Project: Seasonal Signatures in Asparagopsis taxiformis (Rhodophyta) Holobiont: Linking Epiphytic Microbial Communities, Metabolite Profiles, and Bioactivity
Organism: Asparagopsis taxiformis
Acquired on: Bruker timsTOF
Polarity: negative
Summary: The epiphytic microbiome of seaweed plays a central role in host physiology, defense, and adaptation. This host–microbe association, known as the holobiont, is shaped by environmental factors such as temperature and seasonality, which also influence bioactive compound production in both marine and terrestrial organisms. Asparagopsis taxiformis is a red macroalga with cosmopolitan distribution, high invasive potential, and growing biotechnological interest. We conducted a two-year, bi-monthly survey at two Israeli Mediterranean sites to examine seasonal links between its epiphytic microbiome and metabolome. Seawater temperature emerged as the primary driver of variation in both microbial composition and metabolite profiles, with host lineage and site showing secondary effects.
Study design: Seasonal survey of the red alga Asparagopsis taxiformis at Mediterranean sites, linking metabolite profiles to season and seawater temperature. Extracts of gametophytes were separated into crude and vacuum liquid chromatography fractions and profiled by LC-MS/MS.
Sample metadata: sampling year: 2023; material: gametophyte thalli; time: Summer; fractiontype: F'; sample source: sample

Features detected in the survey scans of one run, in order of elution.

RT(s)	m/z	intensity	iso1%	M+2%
700	378.852	3.0e3	-	-
700	316.890	2.4e3	-	-
700	374.861	2.2e3	-	-
700	298.880	1.9e3	-	-
700	334.853	1.5e3	-	-
702	178.945	4.7e3	-	-
702	180.941	3.2e3	-	-
702	239.912	3.0e3	-	-
702	320.881	2.2e3	-	-
702	100.968	2.1e3	-	-
702	158.939	1.8e3	-	-
702	156.944	1.6e3	-	-
703	176.949	3.5e3	-	-
703	336.851	1.9e3	-	-
703	525.211	1.7e3	-	-
703	380.847	1.4e3	-	-
705	138.875	2.0e3	-	-
705	156.955	1.8e3	-	-
705	276.876	1.6e3	-	-
706	136.878	1.6e3	-	-
706	304.858	1.4e3	-	-
707	188.905	1.2e3	-	-
708	180.926	2.3e3	-	-
708	119.947	1.9e3	-	-
710	134.973	2.3e3	-	-
710	368.837	1.5e3	-	-
710	410.823	1.3e3	-	-
711	246.899	4.9e3	-	-
711	354.860	2.3e3	-	-
712	392.857	4.1e3	-	-
712	248.896	2.2e3	-	-
712	116.973	2.1e3	-	-
712	288.888	1.6e3	-	-
713	352.863	5.7e3	-	-
716	286.891	5.1e3	-	-
716	474.848	1.8e3	-	-
716	498.821	1.5e3	-	-
717	458.828	2.8e3	-	-
717	120.949	2.3e3	-	-
718	145.971	2.0e3	-	-
719	840.700	2.1e3	-	-
721	450.834	1.6e3	-	-
721	608.793	1.6e3	-	-
722	114.935	1.9e3	-	-
723	652.790	1.9e3	-	-
723	662.771	1.8e3	-	-
725	116.960	1.3e3	-	-
725	946.664	1.2e3	-	-
726	456.835	4.7e3	-	-
726	646.788	2.2e3	-	-
726	573.810	1.7e3	-	-
727	562.801	2.7e3	-	-
727	428.856	2.0e3	-	-
727	520.827	1.7e3	-	-
727	779.731	1.6e3	-	-
727	328.891	1.6e3	-	-
727	648.769	1.5e3	-	-
728	416.900	3.5e3	-	-
728	310.936	3.1e3	-	-
728	693.764	2.3e3	-	-
728	580.814	2.3e3	-	-
728	166.958	2.1e3	-	-
728	679.773	2.1e3	-	-
728	746.747	2.0e3	-	-
728	314.900	1.5e3	-	-
728	216.934	1.4e3	-	-
728	458.910	1.2e3	-	-
729	355.874	3.4e3	-	-
729	522.807	3.2e3	-	-
729	534.818	1.7e3	-	-
729	348.389	1.7e3	-	-
729	799.729	1.5e3	-	-
729	322.898	1.5e3	-	-
729	785.736	1.5e3	-	-
730	665.780	5.4e3	-	-
730	559.816	4.8e3	-	-
730	628.772	2.8e3	-	-
730	738.758	2.7e3	-	-
730	771.744	2.6e3	-	-
730	540.821	2.5e3	-	-
730	567.803	2.5e3	-	-
730	414.865	2.0e3	-	-
730	362.891	1.7e3	-	-
730	331.895	1.6e3	-	-
730	668.769	1.6e3	-	-
730	852.716	1.5e3	-	-
730	637.777	1.5e3	-	-
730	864.717	1.4e3	-	-
730	164.899	1.4e3	-	-
731	640.782	4.3e3	-	-
731	685.777	4.0e3	-	-
731	434.855	3.5e3	-	-
731	930.690	3.0e3	-	-
731	381.874	2.3e3	-	-
731	593.807	2.1e3	-	-
731	626.791	2.0e3	-	-
731	629.789	1.9e3	-	-
731	690.762	1.9e3	-	-
731	791.741	1.9e3	-	-
731	526.830	1.8e3	-	-
